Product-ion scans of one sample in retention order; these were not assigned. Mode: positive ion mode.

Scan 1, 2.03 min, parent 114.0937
87.045 (9)
92.037 (8)
99.851 (2)
114.094 (100)

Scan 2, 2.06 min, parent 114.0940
79.057 (11)
82.065 (13)
85.030 (8)
96.015 (13)
96.084 (13)
96.978 (8)
97.068 (9)
109.091 (8)
114.094 (100)

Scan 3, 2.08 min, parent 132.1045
85.877 (9)
86.098 (26)
87.082 (9)
87.099 (7)
97.040 (12)
97.103 (8)
104.055 (13)
105.074 (13)
109.037 (13)
113.973 (11)
115.080 (8)
119.060 (13)
132.103 (100)

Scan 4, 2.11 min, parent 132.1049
86.100 (69)
87.080 (17)
87.103 (14)
105.074 (16)
112.957 (12)
115.082 (19)
132.103 (100)

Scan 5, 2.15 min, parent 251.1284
79.057 (10)
84.085 (8)
97.064 (9)
125.055 (10)
136.078 (9)
161.065 (11)
170.932 (8)
184.076 (11)
187.068 (11)
197.114 (9)
199.090 (8)
201.058 (8)
205.055 (12)
206.152 (9)
208.095 (10)
209.123 (8)
212.062 (9)
214.093 (11)
215.130 (9)
215.168 (12)
216.137 (10)
217.104 (9)
229.075 (10)
230.030 (11)
231.936 (8)
235.125 (9)
241.048 (11)
251.128 (100)

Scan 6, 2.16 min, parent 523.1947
86.067 (4)
118.091 (4)
123.131 (5)
181.049 (4)
194.889 (4)
195.107 (7)
209.084 (18)
211.085 (4)
257.098 (4)
269.037 (5)
275.108 (4)
280.135 (4)
291.061 (4)
296.050 (4)
298.277 (4)
299.113 (4)
327.085 (4)
337.107 (100)
337.156 (4)
338.111 (14)
339.117 (4)
339.138 (5)
363.117 (4)
365.146 (4)
369.150 (4)
380.103 (4)
430.147 (4)
517.130 (4)

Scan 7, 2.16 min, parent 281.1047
95.051 (39)
97.973 (28)
105.037 (29)
106.079 (26)
125.064 (26)
127.039 (26)
152.986 (32)
153.060 (29)
159.001 (31)
167.075 (32)
169.052 (51)
177.025 (27)
184.011 (35)
193.090 (28)
194.076 (34)
199.029 (28)
225.070 (29)
250.056 (33)
251.085 (28)
255.057 (32)
259.072 (49)
263.103 (100)
265.152 (39)
268.076 (58)
269.079 (36)
272.032 (28)
277.083 (44)
281.102 (88)

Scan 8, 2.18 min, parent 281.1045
99.085 (52)
118.076 (42)
121.104 (42)
123.056 (46)
127.041 (45)
139.149 (48)
141.090 (44)
168.108 (42)
173.016 (51)
177.054 (44)
181.091 (54)
193.172 (50)
195.102 (42)
208.049 (43)
209.010 (59)
218.093 (44)
218.158 (42)
228.035 (48)
234.149 (49)
235.136 (46)
247.119 (46)
253.165 (58)
259.070 (74)
260.068 (82)
261.069 (49)
268.078 (100)
279.197 (78)
281.106 (84)

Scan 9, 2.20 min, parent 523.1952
153.059 (4)
154.064 (4)
195.106 (9)
209.084 (12)
210.156 (5)
224.772 (5)
227.100 (4)
234.057 (5)
235.086 (4)
262.191 (5)
267.120 (6)
268.066 (4)
283.022 (4)
290.094 (4)
307.099 (4)
311.125 (5)
323.156 (5)
327.082 (7)
335.191 (4)
337.107 (100)
337.182 (6)
338.110 (18)
339.110 (6)
339.131 (5)
340.107 (6)
347.151 (6)
489.272 (5)
520.275 (5)

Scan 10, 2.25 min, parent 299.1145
85.070 (30)
102.090 (28)
114.097 (33)
128.070 (30)
147.048 (29)
182.060 (29)
183.106 (35)
184.073 (31)
184.106 (30)
185.080 (73)
186.139 (29)
195.108 (36)
203.025 (30)
203.073 (30)
203.113 (31)
206.121 (41)
209.081 (29)
238.147 (35)
239.069 (31)
259.069 (38)
265.157 (32)
268.072 (100)
273.039 (34)
277.079 (44)
281.172 (34)
283.246 (29)
297.128 (30)
299.114 (35)

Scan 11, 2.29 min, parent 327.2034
89.061 (38)
107.051 (76)
107.090 (40)
125.904 (39)
133.087 (100)
145.071 (36)
158.087 (37)
170.115 (38)
177.094 (36)
177.116 (61)
183.063 (36)
185.108 (36)
190.134 (46)
203.141 (36)
211.145 (40)
229.144 (41)
265.177 (46)
271.075 (42)
288.057 (45)
291.159 (39)
294.103 (40)
308.162 (51)
309.126 (41)
309.190 (36)
310.185 (43)
325.165 (73)
325.213 (42)
327.200 (84)

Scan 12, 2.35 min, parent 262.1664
76.037 (31)
91.054 (30)
97.107 (31)
101.062 (30)
103.040 (34)
110.978 (29)
115.079 (32)
119.091 (28)
123.083 (37)
141.091 (63)
152.089 (33)
172.135 (55)
179.110 (45)
179.131 (34)
181.092 (33)
185.046 (32)
197.118 (30)
207.141 (31)
209.086 (37)
209.150 (31)
243.125 (100)
244.079 (35)
244.136 (33)
245.085 (33)
245.102 (32)
245.135 (63)
245.198 (40)
247.179 (29)

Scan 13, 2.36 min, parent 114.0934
92.016 (6)
95.082 (6)
96.081 (6)
111.926 (1)
114.094 (100)

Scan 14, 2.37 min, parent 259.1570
95.067 (34)
101.065 (51)
101.084 (41)
109.033 (32)
109.070 (33)
111.083 (49)
116.110 (37)
125.102 (32)
129.055 (40)
134.068 (32)
141.091 (59)
143.074 (34)
146.054 (37)
147.079 (35)
149.063 (53)
153.095 (33)
156.047 (36)
163.115 (36)
177.097 (33)
179.113 (46)
189.129 (58)
193.120 (32)
207.138 (45)
223.136 (100)
224.140 (33)
241.155 (68)
242.099 (39)
243.126 (88)

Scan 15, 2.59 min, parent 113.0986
85.105 (6)
95.088 (93)
96.092 (11)
104.021 (13)
113.099 (100)

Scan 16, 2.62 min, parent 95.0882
78.309 (15)
95.088 (100)

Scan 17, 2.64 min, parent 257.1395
89.063 (11)
93.073 (10)
95.051 (9)
95.090 (11)
99.083 (16)
105.072 (10)
109.026 (10)
111.086 (24)
123.046 (10)
123.096 (9)
125.059 (12)
127.116 (11)
139.117 (10)
144.107 (11)
163.078 (12)
170.063 (10)
181.123 (12)
192.234 (9)
193.128 (10)
195.130 (9)
199.100 (9)
213.117 (10)
221.121 (14)
221.151 (10)
239.159 (15)
241.111 (11)
241.147 (18)
257.140 (100)

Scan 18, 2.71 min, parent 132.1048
86.099 (34)
87.099 (12)
95.090 (20)
115.043 (7)
115.110 (7)
115.144 (5)
132.105 (100)

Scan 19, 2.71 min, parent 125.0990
84.961 (19)
98.104 (16)
107.094 (20)
112.002 (32)
125.098 (100)

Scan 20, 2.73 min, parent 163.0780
82.077 (21)
84.907 (32)
84.963 (27)
85.034 (26)
87.084 (14)
95.018 (16)
105.036 (50)
105.061 (29)
106.036 (26)
126.105 (34)
131.052 (44)
135.117 (22)
139.018 (23)
140.039 (23)
151.054 (25)
154.072 (25)
163.081 (100)

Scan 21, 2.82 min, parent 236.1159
97.105 (10)
99.044 (9)
109.107 (10)
122.063 (10)
125.100 (21)
145.104 (9)
154.062 (10)
155.108 (11)
158.095 (11)
159.033 (9)
159.068 (100)
160.073 (12)
174.075 (10)
175.078 (10)
177.094 (9)
195.102 (9)
200.101 (14)
201.115 (38)
215.031 (11)
215.098 (11)
217.091 (12)
218.130 (19)
219.102 (23)
219.131 (25)
221.062 (13)
221.117 (10)
223.080 (12)
227.115 (10)

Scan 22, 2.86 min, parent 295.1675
97.048 (15)
105.072 (15)
107.048 (14)
112.940 (14)
128.083 (14)
133.085 (14)
139.053 (46)
151.040 (29)
159.116 (20)
166.091 (15)
180.144 (19)
181.090 (15)
189.076 (15)
189.130 (14)
208.112 (18)
211.081 (26)
233.155 (26)
237.093 (26)
253.089 (20)
257.054 (15)
261.126 (19)
273.128 (15)
277.073 (18)
277.131 (16)
278.181 (19)
279.139 (16)
293.143 (17)
295.166 (100)

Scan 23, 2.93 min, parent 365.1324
85.072 (14)
95.084 (8)
105.074 (11)
137.065 (12)
141.093 (7)
143.107 (12)
149.135 (7)
150.052 (8)
153.099 (7)
161.096 (9)
167.071 (31)
168.067 (8)
178.039 (7)
191.141 (7)
207.143 (10)
218.202 (7)
243.081 (7)
253.070 (8)
265.083 (7)
271.169 (9)
291.098 (7)
293.218 (7)
299.132 (7)
311.181 (7)
311.225 (7)
349.133 (8)
350.903 (7)
365.127 (100)

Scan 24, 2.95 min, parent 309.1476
99.081 (6)
109.037 (4)
111.083 (4)
112.936 (4)
125.100 (3)
127.112 (4)
139.052 (27)
145.102 (3)
148.900 (3)
149.099 (3)
161.101 (4)
171.102 (3)
181.127 (6)
183.874 (4)
193.155 (3)
197.126 (4)
215.132 (4)
223.109 (4)
227.058 (3)
247.166 (6)
265.159 (5)
273.131 (4)
273.175 (4)
289.170 (11)
291.134 (15)
291.205 (3)
292.143 (5)
309.148 (100)

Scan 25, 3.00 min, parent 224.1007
78.093 (34)
91.055 (30)
98.977 (30)
108.090 (36)
119.086 (47)
120.056 (33)
121.069 (36)
121.100 (31)
125.062 (29)
133.103 (29)
135.099 (32)
137.070 (31)
139.037 (33)
139.121 (34)
147.125 (29)
155.065 (41)
158.996 (58)
161.100 (48)
169.076 (34)
176.977 (30)
177.010 (34)
182.155 (31)
189.091 (83)
191.149 (69)
207.104 (59)
207.140 (97)
214.087 (49)
224.104 (100)

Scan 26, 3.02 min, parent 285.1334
99.044 (14)
99.083 (12)
101.065 (11)
109.064 (11)
125.060 (29)
125.102 (11)
126.067 (12)
137.069 (11)
139.116 (11)
143.072 (12)
154.067 (15)
171.080 (12)
172.093 (12)
174.109 (17)
181.124 (18)
189.126 (22)
191.108 (14)
191.155 (12)
209.122 (23)
211.145 (13)
223.172 (12)
249.118 (12)
251.127 (49)
266.152 (16)
269.141 (32)
269.167 (15)
283.150 (15)
285.134 (100)

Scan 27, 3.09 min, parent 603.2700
132.108 (3)
167.073 (5)
173.060 (7)
181.053 (4)
185.042 (3)
190.063 (4)
205.088 (14)
209.052 (10)
217.088 (7)
227.062 (37)
228.066 (3)
235.095 (4)
245.071 (27)
263.083 (11)
264.094 (3)
265.110 (16)
267.163 (3)
305.137 (4)
331.115 (4)
337.105 (3)
371.148 (3)
397.161 (3)
397.215 (3)
401.164 (8)
415.166 (100)
416.170 (16)
417.172 (5)
433.169 (4)

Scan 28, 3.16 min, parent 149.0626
92.020 (3)
92.081 (6)
105.036 (23)
105.864 (1)
106.050 (5)
107.086 (6)
119.095 (1)
128.953 (5)
133.078 (3)
138.159 (3)
146.978 (3)
149.063 (100)

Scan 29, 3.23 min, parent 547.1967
145.085 (2)
169.090 (2)
181.054 (6)
187.079 (2)
203.126 (2)
207.064 (3)
233.082 (14)
234.087 (4)
243.130 (3)
263.142 (3)
290.073 (2)
317.143 (3)
335.150 (10)
335.185 (9)
337.108 (100)
337.153 (4)
337.202 (5)
338.112 (19)
339.111 (7)
339.146 (3)
351.139 (2)
367.178 (2)
369.074 (2)
369.207 (2)
403.192 (2)
437.201 (2)
443.156 (3)
491.276 (3)

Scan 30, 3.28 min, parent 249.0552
99.085 (33)
105.080 (47)
127.042 (39)
130.066 (47)
132.039 (35)
143.095 (40)
145.866 (32)
162.132 (48)
169.120 (36)
173.062 (41)
174.101 (36)
179.083 (40)
189.088 (36)
189.132 (44)
191.111 (36)
193.125 (35)
198.062 (39)
203.053 (41)
209.122 (33)
211.090 (40)
215.135 (42)
220.056 (38)
230.072 (36)
233.130 (45)
235.864 (39)
241.128 (40)
247.088 (100)
249.054 (54)

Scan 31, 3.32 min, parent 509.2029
99.048 (3)
125.131 (4)
130.127 (3)
133.101 (3)
147.048 (3)
151.042 (3)
167.110 (5)
170.063 (4)
181.052 (100)
182.056 (12)
187.076 (3)
189.091 (5)
199.062 (8)
218.102 (3)
221.088 (3)
227.130 (4)
231.135 (3)
262.170 (7)
267.124 (19)
291.088 (5)
325.095 (11)
331.156 (4)
343.105 (15)
344.137 (3)
358.123 (4)
428.158 (3)
506.235 (4)
507.258 (5)

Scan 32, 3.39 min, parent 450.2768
89.061 (67)
95.055 (26)
109.954 (29)
125.102 (27)
127.044 (29)
133.088 (87)
134.852 (26)
143.112 (38)
146.095 (34)
155.102 (32)
167.071 (27)
177.115 (100)
188.113 (40)
189.096 (27)
190.120 (29)
199.126 (58)
221.138 (50)
233.082 (33)
257.197 (28)
265.165 (26)
291.213 (27)
332.184 (33)
344.140 (28)
417.264 (31)
430.237 (33)
431.347 (31)
433.259 (30)
448.279 (28)

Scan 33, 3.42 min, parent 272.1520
90.066 (2)
91.053 (2)
97.103 (3)
105.038 (10)
106.036 (2)
123.124 (2)
133.106 (2)
135.122 (2)
149.040 (2)
149.063 (100)
149.099 (3)
150.066 (10)
155.077 (2)
157.017 (2)
169.092 (2)
174.199 (2)
175.147 (2)
212.137 (2)
215.089 (2)
216.113 (2)
238.196 (2)
253.140 (3)
255.125 (18)
256.131 (3)

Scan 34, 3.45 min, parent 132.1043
86.100 (95)
87.099 (18)
113.084 (18)
114.935 (19)
115.075 (16)
122.906 (15)
132.105 (100)

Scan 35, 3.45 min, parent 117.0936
75.047 (29)
83.051 (22)
87.044 (15)
89.062 (28)
93.037 (17)
98.959 (27)
105.145 (10)
107.039 (19)
110.096 (26)
117.095 (100)

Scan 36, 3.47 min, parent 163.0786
105.038 (64)
114.971 (30)
133.064 (30)
145.020 (22)
145.109 (12)
163.077 (100)

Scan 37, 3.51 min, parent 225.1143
93.073 (42)
99.012 (83)
99.044 (44)
106.076 (39)
107.051 (44)
107.085 (39)
111.082 (44)
119.083 (40)
120.090 (48)
127.078 (74)
133.106 (61)
133.124 (52)
138.138 (39)
161.100 (39)
161.131 (42)
165.104 (42)
166.130 (44)
171.077 (47)
179.073 (45)
179.110 (100)
180.142 (52)
189.090 (48)
197.081 (55)
197.120 (43)
207.099 (48)
207.141 (46)
209.152 (46)
216.102 (39)

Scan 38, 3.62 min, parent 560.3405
89.062 (100)
95.090 (31)
99.046 (46)
133.090 (62)
141.099 (34)
155.099 (33)
171.121 (32)
177.116 (77)
199.129 (38)
221.138 (50)
226.149 (31)
265.170 (31)
267.172 (31)
293.119 (31)
301.182 (31)
331.126 (31)
347.156 (33)
347.267 (30)
348.147 (48)
353.076 (41)
363.253 (50)
373.236 (32)
401.139 (35)
506.320 (37)
509.295 (41)
525.299 (37)
552.232 (31)
557.837 (31)

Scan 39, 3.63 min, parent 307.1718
107.051 (99)
119.154 (31)
123.052 (41)
124.077 (31)
131.051 (48)
132.057 (47)
133.070 (62)
133.103 (53)
173.099 (31)
177.096 (32)
184.076 (31)
185.149 (33)
187.118 (40)
189.091 (32)
189.121 (36)
192.099 (36)
217.152 (32)
219.100 (32)
225.151 (44)
245.118 (30)
260.134 (34)
273.191 (70)
285.136 (34)
288.144 (35)
289.183 (34)
291.121 (100)
291.162 (39)
291.199 (76)

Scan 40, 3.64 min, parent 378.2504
99.047 (53)
101.060 (35)
123.120 (35)
125.100 (39)
152.124 (36)
153.096 (35)
173.058 (47)
177.115 (46)
181.121 (42)
193.136 (38)
203.071 (36)
207.101 (36)
209.157 (63)
231.125 (63)
247.079 (40)
273.246 (39)
274.078 (43)
299.672 (43)
341.192 (37)
343.212 (40)
344.212 (57)
359.211 (61)
359.742 (37)
361.182 (47)
363.238 (45)
376.164 (35)
376.191 (42)
378.245 (100)

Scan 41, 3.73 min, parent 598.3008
133.108 (9)
135.081 (8)
165.094 (14)
167.089 (13)
173.099 (9)
183.118 (14)
184.077 (100)
185.078 (16)
189.133 (9)
244.101 (13)
245.159 (9)
272.101 (9)
303.189 (9)
341.711 (9)
342.112 (9)
373.981 (9)
413.277 (16)
430.716 (10)
470.208 (9)
501.198 (9)
537.312 (9)
545.351 (9)
545.962 (9)
565.271 (12)
595.342 (8)
596.277 (10)
596.341 (14)
598.299 (58)

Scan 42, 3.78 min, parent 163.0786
105.036 (62)
141.050 (20)
145.066 (18)
161.088 (17)
163.079 (100)

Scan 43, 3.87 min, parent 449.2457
107.086 (49)
125.098 (36)
131.113 (35)
135.080 (32)
155.107 (38)
171.106 (38)
191.075 (36)
192.090 (32)
213.112 (44)
227.130 (37)
231.123 (40)
232.127 (38)
233.079 (91)
245.140 (79)
251.134 (33)
251.169 (43)
277.157 (51)
335.183 (32)
412.253 (40)
412.260 (45)
413.221 (60)
429.213 (37)
429.253 (41)
431.227 (100)
431.293 (33)
433.262 (40)
447.247 (48)
449.252 (98)

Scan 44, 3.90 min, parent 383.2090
81.074 (78)
99.081 (56)
119.084 (43)
148.122 (42)
149.060 (65)
149.096 (40)
169.094 (43)
177.126 (39)
178.130 (49)
181.121 (53)
183.107 (67)
184.084 (43)
193.130 (38)
195.098 (55)
200.129 (47)
205.129 (65)
209.120 (44)
215.147 (39)
224.135 (41)
271.183 (41)
275.086 (44)
321.191 (39)
331.236 (39)
351.218 (99)
364.239 (63)
368.214 (47)
381.197 (100)
381.232 (51)

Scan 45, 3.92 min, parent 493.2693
107.051 (24)
125.099 (56)
167.112 (48)
171.105 (59)
177.091 (28)
181.124 (41)
185.117 (26)
193.125 (33)
207.138 (37)
224.138 (29)
231.128 (31)
245.140 (68)
255.089 (53)
267.126 (32)
295.158 (32)
305.164 (33)
317.160 (26)
335.178 (26)
437.247 (38)
457.248 (29)
458.243 (29)
473.233 (26)
473.277 (29)
474.243 (25)
475.254 (63)
491.257 (77)
491.322 (27)
493.275 (100)

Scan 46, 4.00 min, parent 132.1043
86.100 (31)
87.080 (3)
87.103 (15)
100.950 (4)
113.965 (15)
132.105 (100)

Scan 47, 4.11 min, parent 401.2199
97.107 (21)
99.064 (11)
109.105 (28)
123.083 (14)
124.042 (12)
125.097 (20)
135.084 (20)
157.090 (22)
160.990 (12)
163.094 (13)
171.105 (24)
184.117 (12)
189.114 (17)
198.135 (13)
199.132 (12)
213.114 (15)
223.104 (12)
227.129 (20)
228.129 (12)
278.708 (12)
283.142 (11)
349.200 (13)
365.238 (19)
367.221 (12)
383.209 (22)
385.222 (20)
392.208 (12)
401.220 (100)

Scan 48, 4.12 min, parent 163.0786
86.886 (3)
89.043 (2)
98.112 (3)
101.891 (3)
105.036 (73)
106.039 (2)
116.863 (2)
117.069 (3)
121.844 (3)
143.997 (2)
146.104 (2)
163.079 (100)

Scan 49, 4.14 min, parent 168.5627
93.075 (56)
101.899 (4)
104.890 (31)
105.036 (87)
107.966 (41)
109.072 (29)
117.011 (36)
122.061 (36)
123.080 (22)
125.060 (31)
125.100 (41)
139.020 (42)
149.952 (32)
150.106 (34)
151.083 (48)
157.054 (43)
157.096 (35)
158.055 (45)
159.834 (15)
166.058 (100)

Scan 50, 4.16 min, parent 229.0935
84.079 (15)
97.105 (18)
99.048 (16)
105.036 (45)
113.063 (19)
125.097 (15)
131.109 (17)
147.121 (24)
149.061 (100)
150.066 (18)
157.106 (15)
165.131 (17)
168.145 (16)
175.091 (18)
175.113 (24)
181.156 (15)
183.138 (16)
184.146 (20)
187.079 (19)
192.137 (15)
195.138 (27)
199.070 (17)
208.092 (15)
211.098 (37)
211.133 (17)
213.051 (17)
213.105 (15)
229.095 (59)

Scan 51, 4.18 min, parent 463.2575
118.091 (29)
132.107 (50)
139.116 (29)
155.111 (40)
165.091 (39)
171.099 (39)
173.119 (57)
185.120 (37)
189.110 (33)
217.147 (84)
218.143 (34)
227.132 (56)
229.145 (37)
245.142 (41)
246.146 (46)
247.146 (35)
275.121 (39)
275.148 (28)
301.166 (35)
393.227 (33)
425.233 (32)
427.260 (32)
443.214 (32)
443.274 (84)
445.245 (100)
461.206 (32)
461.251 (46)
463.264 (83)

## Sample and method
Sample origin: Homo sapiens
MS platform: maXis
Preparation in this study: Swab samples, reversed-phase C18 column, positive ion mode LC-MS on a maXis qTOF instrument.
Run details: method: C18 column, positive mode, maXis; material: swab, nose
Study: Surferbiome Morocco
Keywords: surferbiome, americangut
